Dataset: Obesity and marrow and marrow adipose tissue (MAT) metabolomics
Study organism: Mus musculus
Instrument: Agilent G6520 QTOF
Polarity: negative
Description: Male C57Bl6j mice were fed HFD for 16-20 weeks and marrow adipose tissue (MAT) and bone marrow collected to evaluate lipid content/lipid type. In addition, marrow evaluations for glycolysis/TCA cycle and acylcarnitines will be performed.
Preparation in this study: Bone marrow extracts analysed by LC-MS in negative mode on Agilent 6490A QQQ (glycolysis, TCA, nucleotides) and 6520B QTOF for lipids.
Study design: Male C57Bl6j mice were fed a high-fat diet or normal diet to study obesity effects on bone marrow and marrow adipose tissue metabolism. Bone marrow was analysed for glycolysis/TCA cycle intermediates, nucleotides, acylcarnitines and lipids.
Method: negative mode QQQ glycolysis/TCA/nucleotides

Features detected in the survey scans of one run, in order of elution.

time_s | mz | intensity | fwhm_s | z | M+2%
108 | 508.342 | 4.7e3 | 32 | - | -
108 | 502.272 | 3.1e3 | 33 | - | -
108 | 516.302 | 2.9e3 | 19 | - | -
108 | 503.275 | 2.7e3 | 22 | - | -
108 | 518.314 | 2.1e3 | 13 | - | -
108 | 495.327 | 2.1e3 | 18 | - | -
108 | 612.299 | 1.7e3 | 10 | - | -
108 | 495.234 | 1.6e3 | 7 | - | -
109 | 552.329 | 6.1e3 | 23 | 1 | -
109 | 504.306 | 5.1e3 | 17 | - | -
109 | 526.314 | 2.7e3 | 30 | - | -
109 | 606.348 | 1.8e3 | 23 | - | -
109 | 515.275 | 1.6e3 | 16 | - | -
110 | 604.342 | 5.5e3 | 7 | - | -
111 | 486.303 | 2.1e3 | 20 | - | -
112 | 488.283 | 1.7e3 | 9 | - | -
113 | 515.289 | 1.5e3 | 5 | - | -
114 | 825.592 | 4.6e3 | 5 | - | -
114 | 890.593 | 2.6e3 | 10 | 1 | -
114 | 777.561 | 2.6e3 | 13 | - | -
114 | 719.502 | 2.5e3 | 13 | - | -
114 | 876.616 | 2.1e3 | 6 | - | -
114 | 689.532 | 1.8e3 | 8 | - | -
114 | 640.466 | 1.6e3 | 9 | - | -
115 | 815.581 | 6.6e3 | 13 | - | -
115 | 644.505 | 6.6e3 | 10 | - | -
115 | 768.556 | 6.4e3 | 16 | - | -
115 | 749.526 | 5.6e3 | 13 | - | -
115 | 669.488 | 5.6e3 | 12 | - | -
115 | 751.530 | 5.4e3 | 12 | - | -
115 | 391.258 | 5.4e3 | 12 | - | -
115 | 806.590 | 5.3e3 | 9 | 1 | -
115 | 722.506 | 4.9e3 | 15 | - | -
115 | 857.657 | 4.8e3 | 9 | - | -
115 | 778.556 | 4.8e3 | 15 | 1 | -
115 | 859.680 | 4.6e3 | 12 | - | -
115 | 831.621 | 4.5e3 | 11 | - | -
115 | 614.463 | 4.4e3 | 14 | 1 | -
115 | 748.540 | 4.2e3 | 14 | - | -
115 | 667.478 | 4.1e3 | 8 | - | -
115 | 834.604 | 4.0e3 | 6 | - | -
115 | 544.450 | 3.2e3 | 17 | - | -
115 | 896.623 | 3.0e3 | 9 | - | -
115 | 776.567 | 2.9e3 | 15 | - | -
115 | 772.579 | 2.8e3 | 14 | - | -
115 | 775.591 | 2.6e3 | 6 | - | -
115 | 649.471 | 2.2e3 | 6 | - | -
115 | 878.614 | 2.2e3 | 9 | - | -
115 | 880.606 | 2.1e3 | 9 | - | -
115 | 625.464 | 2.1e3 | 6 | - | -
115 | 774.551 | 2.1e3 | 13 | - | -
115 | 851.618 | 2.0e3 | 8 | - | -
115 | 746.526 | 2.0e3 | 12 | - | -
115 | 884.612 | 1.9e3 | 8 | - | -
115 | 665.454 | 1.9e3 | 7 | - | -
115 | 449.254 | 1.8e3 | 9 | - | -
115 | 223.029 | 1.8e3 | 7 | - | -
115 | 493.254 | 1.6e3 | 7 | - | -
115 | 546.454 | 1.6e3 | 8 | - | -
116 | 651.484 | 6.7e3 | 7 | 1 | -
116 | 728.560 | 6.4e3 | 12 | - | -
116 | 849.640 | 6.3e3 | 12 | - | -
116 | 629.507 | 5.8e3 | 6 | - | -
116 | 627.476 | 5.6e3 | 10 | - | -
116 | 752.554 | 5.2e3 | 12 | - | -
116 | 695.473 | 5.1e3 | 14 | - | -
116 | 836.562 | 5.1e3 | 12 | 1 | -
116 | 833.620 | 5.0e3 | 8 | - | -
116 | 856.599 | 4.9e3 | 11 | - | -
116 | 393.272 | 4.8e3 | 12 | - | -
116 | 677.522 | 4.7e3 | 10 | - | -
116 | 678.586 | 4.1e3 | 9 | - | -
116 | 716.569 | 3.8e3 | 10 | - | -
116 | 413.289 | 3.7e3 | 6 | - | -
116 | 858.621 | 3.6e3 | 7 | - | -
116 | 679.558 | 3.4e3 | 6 | - | -
116 | 645.499 | 3.4e3 | 7 | - | -
116 | 711.485 | 3.4e3 | 15 | - | -
116 | 776.561 | 3.1e3 | 12 | - | -
116 | 745.548 | 3.0e3 | 15 | - | -
116 | 676.525 | 3.0e3 | 10 | - | -
116 | 801.585 | 2.8e3 | 13 | - | -
116 | 717.539 | 2.6e3 | 6 | - | -
116 | 508.474 | 2.4e3 | 10 | - | -
116 | 295.230 | 2.3e3 | 5 | - | -
116 | 239.062 | 2.2e3 | 9 | - | -
116 | 773.566 | 2.2e3 | 14 | - | -
116 | 641.469 | 1.8e3 | 9 | - | -
116 | 503.261 | 1.7e3 | 13 | - | -
116 | 625.555 | 1.7e3 | 5 | - | -
116 | 882.617 | 1.7e3 | 10 | - | -
116 | 538.347 | 1.6e3 | 23 | - | -
116 | 693.616 | 1.6e3 | 6 | - | -
116 | 365.237 | 1.5e3 | 11 | - | -
117 | 694.633 | 6.7e3 | 11 | 1 | -
117 | 564.539 | 6.0e3 | 9 | 1 | 30
117 | 744.560 | 6.0e3 | 15 | - | -
117 | 157.124 | 5.5e3 | 14 | - | -
117 | 754.570 | 5.5e3 | 9 | - | -
117 | 732.519 | 5.0e3 | 14 | - | -
117 | 227.202 | 4.9e3 | 11 | - | -
117 | 673.586 | 4.8e3 | 14 | - | -
117 | 755.542 | 4.8e3 | 10 | - | -
117 | 630.530 | 4.5e3 | 10 | - | -
117 | 660.608 | 4.3e3 | 12 | - | -
117 | 753.520 | 4.3e3 | 12 | - | -
117 | 277.218 | 4.2e3 | 9 | - | -
117 | 712.552 | 4.1e3 | 10 | - | -
117 | 704.614 | 4.0e3 | 9 | - | -
117 | 664.629 | 3.8e3 | 11 | 1 | 82
117 | 747.545 | 3.7e3 | 10 | - | -
117 | 303.234 | 3.6e3 | 12 | - | -
117 | 419.353 | 3.6e3 | 10 | - | -
117 | 497.335 | 3.5e3 | 12 | 1 | -
117 | 729.546 | 3.5e3 | 7 | - | -
117 | 709.500 | 3.5e3 | 15 | - | -
117 | 570.469 | 3.5e3 | 16 | 1 | -
117 | 862.617 | 3.1e3 | 6 | - | -
117 | 835.628 | 3.1e3 | 11 | - | -
117 | 713.525 | 3.1e3 | 14 | - | -
117 | 624.562 | 2.8e3 | 10 | - | -
117 | 631.507 | 2.8e3 | 7 | - | -
117 | 663.640 | 2.5e3 | 11 | - | -
117 | 837.553 | 2.5e3 | 9 | - | -
117 | 588.457 | 2.4e3 | 15 | 1 | -
117 | 710.482 | 2.3e3 | 11 | - | -
117 | 449.245 | 2.2e3 | 12 | - | -
117 | 562.522 | 2.1e3 | 6 | - | -
117 | 707.490 | 2.0e3 | 11 | 1 | -
117 | 477.357 | 1.8e3 | 8 | - | -
117 | 640.473 | 1.8e3 | 7 | - | -
117 | 718.569 | 1.7e3 | 6 | - | -
117 | 590.516 | 1.7e3 | 6 | - | -
117 | 199.169 | 1.5e3 | 8 | - | -
117 | 568.494 | 1.5e3 | 9 | - | -
118 | 668.577 | 5.9e3 | 14 | 1 | -
118 | 675.501 | 5.9e3 | 11 | - | -
118 | 592.569 | 5.4e3 | 10 | 1 | -
118 | 632.599 | 5.3e3 | 10 | 1 | -
118 | 313.121 | 4.1e3 | 21 | - | -
118 | 285.225 | 3.9e3 | 10 | - | -
118 | 771.585 | 3.7e3 | 15 | - | -
118 | 850.623 | 3.6e3 | 8 | - | -
118 | 601.507 | 3.5e3 | 8 | - | -
118 | 443.355 | 3.3e3 | 13 | - | -
118 | 606.586 | 3.2e3 | 11 | - | -
118 | 329.175 | 2.8e3 | 17 | - | -
118 | 799.650 | 2.6e3 | 10 | - | -
118 | 638.608 | 2.4e3 | 11 | - | -
118 | 487.273 | 2.2e3 | 7 | - | -
118 | 651.631 | 2.2e3 | 9 | - | -
118 | 301.211 | 2.2e3 | 5 | - | -
118 | 722.661 | 2.1e3 | 12 | 1 | -
118 | 603.488 | 2.0e3 | 14 | - | -
118 | 621.437 | 2.0e3 | 9 | - | -
118 | 635.438 | 2.0e3 | 11 | - | -
118 | 626.532 | 1.9e3 | 10 | - | -
118 | 423.236 | 1.7e3 | 17 | - | -
118 | 467.247 | 1.7e3 | 6 | - | -
118 | 485.234 | 1.7e3 | 18 | - | -
118 | 477.260 | 1.6e3 | 14 | - | -
119 | 598.519 | 3.1e3 | 15 | - | -
119 | 534.491 | 2.8e3 | 10 | - | -
119 | 703.578 | 2.3e3 | 7 | - | -
119 | 558.463 | 2.3e3 | 8 | - | -
119 | 423.243 | 1.9e3 | 12 | - | -
119 | 401.343 | 1.9e3 | 9 | - | -
119 | 373.188 | 1.8e3 | 14 | - | -
119 | 547.410 | 1.8e3 | 7 | - | -
119 | 597.370 | 1.7e3 | 12 | - | -
119 | 578.547 | 1.7e3 | 8 | - | -
119 | 375.200 | 1.5e3 | 18 | - | -
120 | 468.250 | 3.6e3 | 32 | - | -
120 | 564.339 | 3.3e3 | 16 | - | -
120 | 605.345 | 2.6e3 | 21 | - | -
120 | 478.296 | 2.5e3 | 17 | - | -
120 | 561.325 | 2.5e3 | 8 | - | -
120 | 542.328 | 2.4e3 | 14 | - | -
120 | 565.331 | 2.0e3 | 6 | - | -
120 | 419.241 | 2.0e3 | 7 | - | -
120 | 469.241 | 1.9e3 | 11 | - | -
120 | 635.451 | 1.8e3 | 13 | - | -
120 | 345.154 | 1.8e3 | 15 | - | -
120 | 496.287 | 1.6e3 | 14 | - | -
121 | 494.326 | 6.8e3 | 24 | - | -
121 | 181.073 | 4.2e3 | 17 | - | -
121 | 459.254 | 3.7e3 | 20 | - | -
121 | 568.364 | 3.5e3 | 24 | - | -
121 | 235.171 | 3.3e3 | 15 | - | -
121 | 464.289 | 3.2e3 | 15 | - | -
121 | 476.279 | 2.8e3 | 12 | - | -
121 | 522.359 | 2.8e3 | 18 | - | -
121 | 607.412 | 2.8e3 | 5 | - | -
121 | 550.317 | 2.6e3 | 17 | - | -
121 | 495.311 | 2.1e3 | 7 | - | -
121 | 576.319 | 2.0e3 | 18 | - | -
121 | 460.257 | 2.0e3 | 11 | - | -
121 | 611.401 | 1.9e3 | 5 | - | -
121 | 411.228 | 1.9e3 | 10 | - | -
121 | 451.246 | 1.7e3 | 18 | - | -
121 | 525.276 | 1.7e3 | 11 | - | -
121 | 551.312 | 1.6e3 | 13 | - | -
122 | 463.281 | 3.9e3 | 28 | - | -
122 | 421.225 | 3.5e3 | 19 | - | -
122 | 457.237 | 3.0e3 | 23 | - | -
122 | 570.343 | 2.8e3 | 19 | - | -
122 | 101.025 | 2.1e3 | 13 | - | -
122 | 614.331 | 2.0e3 | 14 | - | -
122 | 452.278 | 1.9e3 | 8 | - | -
122 | 576.482 | 1.5e3 | 7 | - | -
123 | 590.345 | 4.9e3 | 12 | - | -
123 | 506.325 | 3.8e3 | 15 | - | -
123 | 602.514 | 3.7e3 | 5 | - | -
123 | 164.065 | 2.9e3 | 16 | - | -
123 | 518.323 | 2.6e3 | 17 | - | -
123 | 483.248 | 2.5e3 | 14 | - | -
123 | 379.089 | 2.1e3 | 18 | - | -
123 | 431.216 | 1.8e3 | 10 | - | -
123 | 338.093 | 1.6e3 | 7 | - | -
124 | 292.073 | 5.9e3 | 14 | - | -
124 | 592.361 | 2.6e3 | 15 | - | -
124 | 591.341 | 2.2e3 | 15 | - | -
124 | 155.072 | 2.2e3 | 17 | - | -
124 | 574.316 | 1.6e3 | 9 | - | -
125 | 504.310 | 6.6e3 | 17 | - | -
125 | 540.339 | 4.0e3 | 23 | - | -
125 | 626.351 | 2.4e3 | 23 | - | -
125 | 407.213 | 2.4e3 | 12 | - | -
125 | 339.233 | 2.3e3 | 18 | - | -
125 | 294.070 | 2.1e3 | 19 | - | -
125 | 399.188 | 2.1e3 | 16 | - | -
125 | 505.293 | 2.0e3 | 20 | - | -
125 | 161.047 | 1.8e3 | 18 | - | -
126 | 242.081 | 5.3e3 | 15 | - | -
126 | 316.119 | 2.7e3 | 14 | - | -
126 | 143.037 | 2.6e3 | 18 | - | -
126 | 594.375 | 2.5e3 | 14 | - | -
126 | 333.163 | 1.8e3 | 5 | - | -
126 | 347.174 | 1.8e3 | 15 | - | -
126 | 317.161 | 1.7e3 | 16 | - | -
126 | 95.014 | 1.6e3 | 11 | - | -
127 | 377.088 | 4.5e3 | 22 | - | -
127 | 108.997 | 4.0e3 | 15 | - | -
127 | 151.059 | 3.9e3 | 18 | - | -
127 | 85.030 | 2.4e3 | 15 | - | -
127 | 241.109 | 2.0e3 | 17 | - | -
127 | 207.080 | 1.9e3 | 11 | - | -
128 | 367.110 | 4.6e3 | 15 | - | -
128 | 150.057 | 4.5e3 | 9 | - | -
128 | 146.026 | 3.1e3 | 8 | - | -
129 | 561.323 | 2.9e3 | 5 | - | -
130 | 144.046 | 3.1e3 | 12 | - | -
131 | 256.061 | 4.5e3 | 9 | - | -
131 | 485.220 | 2.8e3 | 10 | - | -
131 | 371.149 | 2.5e3 | 10 | - | -
131 | 455.195 | 1.9e3 | 7 | - | -
131 | 355.151 | 1.6e3 | 11 | - | -
131 | 674.588 | 1.6e3 | 9 | - | -
132 | 427.181 | 3.2e3 | 13 | - | -
132 | 457.193 | 2.5e3 | 8 | - | -
132 | 680.577 | 2.3e3 | 10 | - | -
132 | 381.134 | 2.3e3 | 11 | - | -
132 | 499.224 | 2.1e3 | 7 | - | -
132 | 483.213 | 2.0e3 | 8 | - | -
132 | 467.215 | 1.7e3 | 10 | - | -
132 | 617.293 | 1.6e3 | 11 | - | -
133 | 219.042 | 5.1e3 | 11 | - | -
133 | 293.057 | 5.0e3 | 8 | - | -
133 | 503.228 | 3.7e3 | 6 | - | -
133 | 577.270 | 2.3e3 | 12 | - | -
133 | 545.258 | 2.2e3 | 5 | - | -
133 | 411.184 | 1.9e3 | 9 | - | -
133 | 447.197 | 1.8e3 | 9 | - | -
133 | 353.142 | 1.7e3 | 10 | - | -
133 | 589.272 | 1.7e3 | 10 | - | -
134 | 395.167 | 5.2e3 | 12 | 1 | -
134 | 111.020 | 3.6e3 | 13 | - | -
134 | 283.055 | 3.5e3 | 11 | - | -
134 | 519.226 | 3.0e3 | 8 | - | -
134 | 471.212 | 2.7e3 | 19 | - | -
134 | 517.231 | 2.4e3 | 6 | - | -
134 | 383.149 | 2.3e3 | 12 | - | -
134 | 441.187 | 2.2e3 | 9 | - | -
134 | 515.232 | 2.0e3 | 8 | - | -
134 | 469.216 | 2.0e3 | 7 | - | -
134 | 411.176 | 1.9e3 | 8 | - | -
134 | 529.258 | 1.9e3 | 7 | - | -
134 | 473.208 | 1.8e3 | 9 | - | -
134 | 425.177 | 1.7e3 | 7 | - | -
134 | 502.258 | 1.6e3 | 5 | - | -
134 | 401.188 | 1.6e3 | 6 | - | -
135 | 89.025 | 2.8e3 | 22 | - | -
135 | 369.140 | 2.7e3 | 12 | - | -
135 | 575.260 | 2.4e3 | 9 | - | -
135 | 415.180 | 2.2e3 | 7 | - | -
135 | 258.065 | 2.1e3 | 13 | - | -
135 | 543.259 | 2.1e3 | 8 | - | -
135 | 489.215 | 2.1e3 | 6 | 1 | -
135 | 117.929 | 1.9e3 | 9 | - | -
135 | 385.150 | 1.8e3 | 6 | - | -
135 | 521.235 | 1.8e3 | 6 | - | -
135 | 591.267 | 1.7e3 | 8 | - | -
135 | 541.263 | 1.6e3 | 6 | - | -
135 | 527.257 | 1.6e3 | 11 | - | -
135 | 275.061 | 1.6e3 | 9 | - | -
135 | 534.297 | 1.5e3 | 4 | - | -
136 | 197.068 | 6.8e3 | 15 | - | -
136 | 233.156 | 6.3e3 | 6 | - | -
136 | 179.057 | 5.5e3 | 21 | - | -
136 | 247.044 | 4.1e3 | 11 | - | -
136 | 445.186 | 3.9e3 | 10 | 1 | -
136 | 174.056 | 3.7e3 | 9 | - | -
136 | 443.181 | 3.6e3 | 8 | 1 | -
136 | 501.218 | 3.2e3 | 9 | - | -
136 | 429.190 | 3.1e3 | 10 | - | -
136 | 431.184 | 2.8e3 | 8 | - | -
136 | 459.195 | 2.3e3 | 7 | - | -
136 | 593.266 | 2.2e3 | 11 | - | -
136 | 573.263 | 1.9e3 | 10 | - | -
136 | 633.293 | 1.7e3 | 7 | - | -
136 | 439.188 | 1.7e3 | 7 | - | -
140 | 502.273 | 6.5e3 | 4 | - | -
140 | 544.323 | 5.5e3 | 9 | - | -
140 | 516.306 | 5.3e3 | 4 | - | -
140 | 514.309 | 2.4e3 | 7 | - | -
141 | 709.508 | 4.3e3 | 8 | - | -
141 | 127.925 | 1.8e3 | 5 | - | -
141 | 695.482 | 1.6e3 | 6 | - | -
142 | 832.568 | 6.8e3 | 6 | 1 | 67
142 | 540.343 | 6.7e3 | 5 | - | -
142 | 755.543 | 6.4e3 | 5 | - | -
142 | 568.365 | 6.1e3 | 7 | 1 | -
142 | 508.345 | 5.6e3 | 12 | - | -
142 | 708.503 | 5.4e3 | 4 | - | -
142 | 732.511 | 5.3e3 | 4 | - | -
142 | 815.558 | 5.0e3 | 5 | - | -
142 | 869.637 | 4.2e3 | 5 | - | -
142 | 866.590 | 4.1e3 | 5 | - | -
142 | 870.627 | 4.0e3 | 5 | - | -
142 | 812.541 | 3.9e3 | 5 | - | -
142 | 570.346 | 3.8e3 | 5 | - | -
142 | 710.511 | 3.5e3 | 6 | 1 | -
142 | 606.356 | 3.3e3 | 4 | - | -
142 | 605.351 | 3.1e3 | 4 | - | -
142 | 837.592 | 2.9e3 | 5 | - | -
142 | 836.576 | 2.9e3 | 5 | - | -
142 | 928.572 | 2.8e3 | 5 | - | -
142 | 150.057 | 2.8e3 | 4 | - | -
142 | 719.523 | 2.6e3 | 7 | - | -
142 | 550.319 | 2.6e3 | 7 | - | -
142 | 827.584 | 2.3e3 | 4 | - | -
142 | 151.055 | 2.2e3 | 5 | - | -
142 | 527.318 | 2.1e3 | 5 | - | -
142 | 600.335 | 2.0e3 | 5 | - | -
142 | 457.239 | 2.0e3 | 6 | - | -
142 | 522.360 | 2.0e3 | 5 | - | -
142 | 628.359 | 1.7e3 | 5 | - | -
142 | 407.222 | 1.6e3 | 6 | - | -
142 | 853.610 | 1.6e3 | 5 | - | -
142 | 861.623 | 1.6e3 | 7 | - | -
142 | 986.765 | 1.6e3 | 4 | - | -
143 | 687.548 | 5.7e3 | 7 | - | -
143 | 871.682 | 4.9e3 | 5 | 1 | -
143 | 830.571 | 3.8e3 | 8 | - | -
143 | 688.536 | 3.2e3 | 7 | - | -
143 | 543.313 | 3.0e3 | 6 | - | -
143 | 468.254 | 3.0e3 | 6 | - | -
143 | 459.254 | 2.9e3 | 5 | - | -
143 | 518.329 | 2.7e3 | 6 | - | -
143 | 642.490 | 2.6e3 | 6 | - | -
143 | 849.638 | 2.4e3 | 10 | - | -
143 | 463.290 | 2.3e3 | 6 | - | -
143 | 594.378 | 2.3e3 | 7 | - | -
143 | 461.270 | 2.2e3 | 6 | - | -
143 | 592.363 | 2.1e3 | 7 | - | -
143 | 674.517 | 2.0e3 | 6 | - | -
143 | 548.407 | 1.6e3 | 5 | - | -
143 | 670.574 | 1.6e3 | 9 | - | -
144 | 564.346 | 1.7e3 | 5 | - | -
144 | 614.457 | 1.7e3 | 6 | 1 | -
144 | 656.575 | 1.6e3 | 6 | - | -
144 | 546.391 | 1.6e3 | 5 | - | -
144 | 644.505 | 1.6e3 | 6 | - | -
145 | 398.939 | 6.9e3 | 5 | - | -
145 | 590.343 | 4.0e3 | 8 | - | -
146 | 546.307 | 2.1e3 | 5 | - | -
148 | 186.056 | 2.3e3 | 11 | - | -
148 | 694.581 | 1.8e3 | 9 | - | -
149 | 507.350 | 5.4e3 | 6 | - | -
149 | 337.207 | 4.0e3 | 6 | - | -
149 | 418.976 | 3.5e3 | 5 | - | -
149 | 321.213 | 3.4e3 | 5 | - | -
149 | 492.337 | 3.1e3 | 5 | - | -
149 | 395.259 | 2.9e3 | 6 | - | -
149 | 745.522 | 2.4e3 | 4 | - | -
149 | 425.257 | 2.0e3 | 5 | - | -
149 | 351.222 | 1.8e3 | 6 | - | -
150 | 381.244 | 5.6e3 | 6 | - | -
150 | 491.324 | 5.0e3 | 6 | - | -
150 | 506.330 | 4.7e3 | 16 | - | -
